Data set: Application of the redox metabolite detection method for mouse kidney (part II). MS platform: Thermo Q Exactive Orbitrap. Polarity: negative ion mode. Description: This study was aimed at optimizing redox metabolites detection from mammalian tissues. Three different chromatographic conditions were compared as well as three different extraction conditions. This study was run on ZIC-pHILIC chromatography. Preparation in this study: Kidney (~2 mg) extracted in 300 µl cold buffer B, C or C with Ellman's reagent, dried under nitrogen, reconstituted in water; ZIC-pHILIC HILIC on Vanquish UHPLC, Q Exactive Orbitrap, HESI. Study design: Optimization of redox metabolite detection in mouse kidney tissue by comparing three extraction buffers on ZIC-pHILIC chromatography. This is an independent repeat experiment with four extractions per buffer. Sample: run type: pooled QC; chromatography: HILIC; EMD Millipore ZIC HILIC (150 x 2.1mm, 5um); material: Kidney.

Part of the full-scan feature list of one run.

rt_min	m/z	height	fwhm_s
6.80	333.019	2.0e5	19
6.82	149.046	7.5e4	16
6.82	169.123	6.2e4	9
6.82	239.959	6.2e4	7
6.82	233.030	4.7e4	5
6.84	243.062	3.8e5	24
6.84	325.042	1.7e5	16
6.85	152.023	1.6e5	19
6.85	303.060	1.1e5	13
6.85	249.055	8.7e4	15
6.85	192.033	8.4e4	34
6.85	213.143	6.5e4	79
6.85	174.012	4.9e4	28
6.87	178.095	5.5e4	25
6.87	159.103	5.1e4	46
6.90	96.977	2.9e5	9
6.90	232.925	1.3e5	3
6.90	364.982	9.0e4	16
6.90	297.883	8.8e4	12
6.90	214.970	8.7e4	15
6.90	151.020	7.7e4	9
6.90	224.011	7.0e4	11
6.90	194.940	5.6e4	27
6.90	294.135	5.4e4	10
6.90	228.974	4.9e4	4
6.92	95.980	4.2e5	118
6.92	345.023	3.1e5	15
6.92	244.906	1.0e5	54
6.92	305.029	6.8e4	13
6.92	214.022	6.6e4	16
6.95	171.103	2.3e5	259
6.95	327.012	6.0e4	16
6.97	174.978	1.8e5	18
6.97	204.913	1.6e5	87
6.97	143.046	9.5e4	19
6.97	280.942	5.8e4	16
6.97	143.035	4.7e4	12
6.97	479.044	4.7e4	18
7.00	122.968	3.2e5	103
7.00	188.939	2.8e5	87
7.00	173.057	1.0e5	16
7.00	255.019	6.3e4	49
7.00	131.071	4.9e4	51
7.00	215.092	4.7e4	9
7.02	233.078	1.5e5	15
7.02	206.950	1.2e5	88
7.05	168.078	2.0e5	19
7.05	285.998	1.1e5	15
7.05	175.072	1.0e5	18
7.05	184.968	6.8e4	97
7.05	302.161	6.4e4	12
7.05	125.900	6.3e4	16
7.05	180.958	5.3e4	48
7.05	111.045	5.1e4	79
7.05	230.962	4.9e4	21
7.07	156.943	1.3e5	12
7.07	159.030	7.7e4	16
7.10	258.921	1.3e5	89
7.10	298.914	1.0e5	87
7.10	317.975	9.1e4	15
7.10	220.936	6.0e4	43
7.12	348.963	3.9e5	18
7.12	90.971	2.7e5	79
7.12	248.023	1.4e5	20
7.12	106.996	1.1e5	27
7.12	276.932	8.4e4	21
7.12	294.904	6.5e4	51
7.15	242.080	1.3e5	15
7.15	254.034	1.1e5	28
7.15	222.915	9.2e4	61
7.15	122.085	9.0e4	18
7.15	177.040	7.3e4	18
7.15	490.981	7.2e4	21
7.15	215.092	5.5e4	21
7.15	163.076	5.3e4	46
7.15	828.117	4.9e4	10
7.15	240.871	4.7e4	12
7.15	235.953	4.7e4	24
7.17	449.012	3.5e5	19
7.17	223.005	2.9e5	20
7.17	186.023	2.8e5	24
7.17	469.000	2.2e5	20
7.17	140.978	1.9e5	96
7.17	204.034	1.7e5	24
7.17	142.033	1.1e5	25
7.17	392.574	9.4e4	13
7.17	185.969	8.9e4	24
7.17	231.954	7.7e4	10
7.17	349.151	7.3e4	6
7.17	124.040	6.9e4	18
7.17	304.066	6.5e4	7
7.17	122.025	6.0e4	31
7.17	193.072	5.2e4	9
7.17	283.079	4.8e4	8
7.20	152.035	8.6e4	16
7.22	116.035	5.9e4	18
7.22	172.025	5.4e4	46
7.22	360.888	4.8e4	27
7.25	154.051	2.5e5	22
7.25	156.012	1.6e5	22
7.25	437.087	1.1e5	16
7.25	806.136	1.0e5	16
7.25	455.097	9.7e4	15
7.25	254.698	8.1e4	5
7.25	123.999	6.2e4	42
7.25	170.046	4.9e4	19
7.25	246.930	4.8e4	9
7.27	114.056	3.4e5	7
7.27	155.993	8.4e4	31
7.27	283.088	7.5e4	15
7.27	279.036	7.4e4	16
7.27	223.134	5.7e4	3
7.27	265.164	5.1e4	4
7.30	297.047	3.7e5	21
7.30	261.061	2.6e5	30
7.30	304.981	1.5e5	16
7.30	208.993	1.4e5	15
7.30	330.047	1.2e5	27
7.30	394.057	9.5e4	33
7.30	300.039	7.1e4	46
7.30	286.970	6.0e4	15
7.30	313.004	5.1e4	4
7.30	346.056	5.0e4	36
7.30	334.896	4.7e4	39
7.32	228.932	2.3e5	73
7.32	883.125	1.5e5	12
7.32	179.056	9.0e4	21
7.32	166.957	6.7e4	37
7.32	170.997	5.9e4	34
7.32	227.045	4.8e4	6
7.34	392.150	4.1e5	15
7.35	293.702	1.8e5	16
7.35	173.957	1.1e5	51
7.35	127.999	6.4e4	37
7.35	193.024	4.8e4	10
7.35	149.995	4.8e4	15
7.35	301.068	4.8e4	15
7.35	134.047	4.7e4	16
7.37	96.977	2.7e5	15
7.37	195.571	9.0e4	13
7.37	207.034	8.5e4	21
7.37	120.070	5.4e4	16
7.37	187.061	5.2e4	21
7.40	151.996	1.6e5	9
7.40	218.031	9.0e4	52
7.40	184.961	6.3e4	31
7.40	233.030	5.9e4	18
7.40	298.049	4.7e4	13
7.42	302.136	1.2e5	20
7.42	554.069	4.9e5	15
7.42	156.943	1.4e5	21
7.42	162.041	1.2e5	30
7.42	131.046	9.0e4	18
7.42	149.045	8.0e4	21
7.42	586.096	6.7e4	14
7.42	280.207	5.2e4	9
7.42	292.544	5.2e4	8
7.42	238.128	5.0e4	15
7.45	276.530	4.0e5	16
7.45	336.899	5.1e4	40
7.45	576.050	5.1e4	10
7.45	151.076	4.8e4	24
7.45	153.092	4.7e4	12
7.47	556.064	5.2e4	12
7.49	364.052	5.0e4	16
7.50	89.024	5.2e5	7
7.50	135.971	5.0e5	94
7.50	151.061	3.4e5	16
7.50	283.068	3.0e5	16
7.50	88.040	1.5e5	19
7.50	190.094	1.4e5	18
7.50	202.048	1.2e5	18
7.50	74.994	8.1e4	91
7.50	382.063	7.4e4	13
7.50	242.041	7.1e4	12
7.50	167.852	6.8e4	12
7.50	143.035	5.0e4	24
7.50	194.991	4.8e4	16
7.52	257.981	2.2e5	3
7.52	232.924	2.0e5	3
7.52	154.947	1.8e5	49
7.52	156.943	1.4e5	6
7.52	187.109	1.1e5	16
7.52	174.955	9.8e4	33
7.52	144.006	9.4e4	34
7.52	146.025	6.3e4	109
7.52	297.953	5.7e4	18
7.52	277.528	5.5e4	12
7.52	249.171	5.4e4	9
7.52	259.046	5.1e4	16
7.55	257.961	6.7e4	19
7.55	178.095	5.5e4	25
7.55	225.149	4.7e4	3
7.57	151.996	2.7e5	19
7.57	191.039	1.3e5	30
7.57	169.850	8.6e4	12
7.57	159.066	7.0e4	30
7.57	339.835	6.6e4	12
7.57	201.113	5.0e4	16
7.59	403.061	5.5e4	20
7.60	88.004	3.6e5	37
7.60	185.082	1.0e5	52
7.60	341.833	9.3e4	13
7.60	325.998	8.8e4	18
7.60	417.976	7.4e4	16
7.60	110.025	6.3e4	51
7.62	80.917	1.9e5	21
7.62	156.943	1.4e5	15
7.62	191.989	1.1e5	21
7.62	254.933	9.1e4	12
7.62	252.935	8.6e4	10
7.62	241.144	8.5e4	13
7.62	254.882	6.5e4	10
7.62	140.966	5.8e4	36
7.62	258.945	5.1e4	7
7.62	354.068	5.0e4	4
7.65	78.919	1.5e5	22
7.65	125.900	8.9e4	6
7.65	142.917	6.5e4	18
7.65	302.007	5.3e4	13
7.65	250.947	4.7e4	4
7.65	285.017	4.7e4	26
7.65	194.991	4.7e4	7
7.67	125.007	4.6e5	36
7.67	283.022	4.5e5	30
7.67	395.994	2.4e5	27
7.67	295.885	1.2e5	14
7.67	287.052	1.0e5	10
7.67	297.883	9.4e4	13
7.67	178.815	7.3e4	9
7.67	273.947	6.4e4	21
7.67	173.082	6.0e4	91
7.67	300.009	5.3e4	15
7.67	131.018	5.1e4	16
7.67	328.925	4.8e4	49
7.70	252.884	6.3e4	18
7.70	199.098	5.9e4	42
7.70	169.123	5.9e4	61
7.70	172.142	4.9e4	9
7.70	122.991	4.7e4	10
7.72	257.981	3.1e5	3
7.72	265.011	1.4e5	14
7.72	277.086	1.1e5	12
7.72	125.900	1.0e5	7
7.72	116.035	8.5e4	22
7.72	258.056	6.9e4	14
7.72	163.031	6.9e4	6
7.72	137.024	6.7e4	39
7.72	141.067	6.6e4	15
7.72	248.002	6.2e4	16
7.72	86.025	5.6e4	22
7.72	254.698	5.0e4	6
7.72	176.817	4.9e4	6
7.75	375.016	3.2e5	34
7.75	185.007	1.3e5	18
7.75	210.931	1.2e5	10
7.75	376.050	1.0e5	8
7.75	116.080	6.5e4	37
7.75	414.968	6.2e4	9
7.75	180.926	6.1e4	6
7.75	92.022	5.6e4	22
7.75	99.045	4.7e4	12
7.77	208.935	3.2e5	16
7.77	256.059	2.1e5	11
7.77	170.833	8.3e4	13
7.77	140.919	7.1e4	21
7.77	193.072	6.3e4	24
7.77	220.147	6.0e4	6
7.77	284.025	5.9e4	27
7.77	377.034	5.3e4	16
7.77	224.940	4.7e4	16
7.80	376.008	2.3e5	29
7.80	134.865	1.7e5	10
7.80	335.050	1.3e5	8
7.80	163.017	1.3e5	6
7.80	249.034	8.2e4	14
7.80	359.023	7.8e4	13
7.80	175.061	7.7e4	16
7.80	312.908	7.2e4	9
7.80	127.897	6.2e4	19
7.80	280.207	5.5e4	6
7.80	144.030	5.1e4	10
7.80	131.071	5.1e4	30
7.82	336.990	1.5e5	17
7.82	353.036	7.9e4	16
7.82	226.012	3.1e5	30
7.82	220.983	3.0e5	13
7.82	369.099	2.6e5	16
7.82	210.983	2.1e5	39
7.82	362.986	1.4e5	19
7.82	384.115	1.4e5	18
7.82	222.980	1.2e5	12
7.82	92.928	1.1e5	16
7.82	330.919	1.0e5	16
7.82	119.050	9.0e4	124
7.82	160.991	9.0e4	21
7.82	112.999	8.2e4	9
7.82	141.017	7.8e4	16
7.82	122.033	6.5e4	88
7.82	155.071	6.4e4	7
7.82	288.145	5.7e4	9
7.82	159.078	5.3e4	7
7.82	182.988	4.7e4	25
7.84	349.039	5.0e5	14
7.85	228.000	4.6e5	34
7.85	257.981	3.7e5	4
7.85	104.007	1.5e5	21
7.85	125.900	1.2e5	7
7.85	344.976	1.1e5	18
7.85	247.994	9.9e4	12
7.85	199.000	9.4e4	64
7.85	116.072	8.3e4	15
7.85	157.051	7.5e4	7
7.85	182.010	7.0e4	7
7.85	245.007	5.2e4	10
7.87	359.048	1.6e5	21
7.87	272.054	8.7e4	18
7.87	535.116	6.3e4	4
7.87	325.041	6.1e4	4
7.87	350.042	5.6e4	13
7.87	370.102	5.5e4	12
7.90	160.098	1.2e5	16
7.90	136.863	9.8e4	19
7.90	221.182	7.0e4	3
7.90	278.942	6.4e4	4
7.90	361.990	5.8e4	4
7.90	234.158	5.1e4	6
7.92	321.044	4.0e5	13
7.92	303.058	3.0e5	12
7.92	266.998	2.6e5	18
7.92	201.052	2.1e5	13
7.92	373.063	1.4e5	7
7.92	195.811	1.0e5	7
7.92	94.925	9.7e4	18
7.92	333.069	9.2e4	7
7.92	255.032	9.1e4	6
7.92	266.002	7.6e4	13
7.92	113.061	7.1e4	12
7.92	224.940	5.5e4	4
7.92	223.134	5.5e4	6
7.92	249.025	4.9e4	10
7.92	354.068	4.8e4	7
7.92	230.968	4.7e4	4
7.94	196.075	3.6e5	16
7.94	146.082	3.0e5	16
7.94	134.865	2.1e5	22
7.94	403.556	1.7e5	10
7.94	299.062	1.7e5	12
7.94	198.072	1.3e5	15
7.94	808.122	1.2e5	9
7.94	324.130	1.2e5	10
7.94	337.058	1.0e5	10
7.94	329.073	5.5e4	11
7.94	254.033	4.7e4	4
7.97	132.868	3.7e5	33
7.97	343.052	2.0e5	21
7.97	125.900	1.7e5	13
7.97	215.033	1.1e5	13
7.97	357.068	9.6e4	12
7.97	485.019	8.3e4	11
7.97	369.013	7.5e4	4
7.97	400.110	7.1e4	19
7.97	524.986	6.4e4	16
7.97	376.018	5.7e4	7
7.97	535.116	5.3e4	6
7.97	223.076	5.0e4	4
7.97	294.982	5.0e4	4
7.97	263.057	4.9e4	4
7.97	257.819	4.9e4	7
7.99	309.063	3.4e5	9
7.99	254.697	1.7e5	12
7.99	341.018	9.6e4	12
7.99	306.051	4.1e5	13
7.99	271.067	2.7e5	12
7.99	310.050	1.4e5	4
7.99	296.135	1.3e5	6
7.99	503.005	1.2e5	12
7.99	332.147	6.2e4	4
7.99	312.908	6.1e4	4
7.99	246.057	6.0e4	4
7.99	404.057	6.0e4	10
7.99	287.125	5.8e4	9
7.99	304.062	5.8e4	3
7.99	294.052	5.3e4	6
8.01	500.078	1.2e5	11
8.02	239.003	5.2e5	14
8.02	478.096	2.5e5	12
8.02	396.932	1.7e5	16
8.02	481.023	1.4e5	12
8.02	194.985	1.2e5	16
8.02	308.067	1.1e5	9
8.02	238.007	1.0e5	16
8.02	323.079	1.0e5	9
8.02	213.982	1.0e5	27
8.02	345.068	9.9e4	16
8.02	420.965	8.4e4	13
8.02	228.951	8.2e4	10
8.02	333.995	7.9e4	4
8.02	463.012	6.3e4	6
8.02	309.916	6.1e4	12
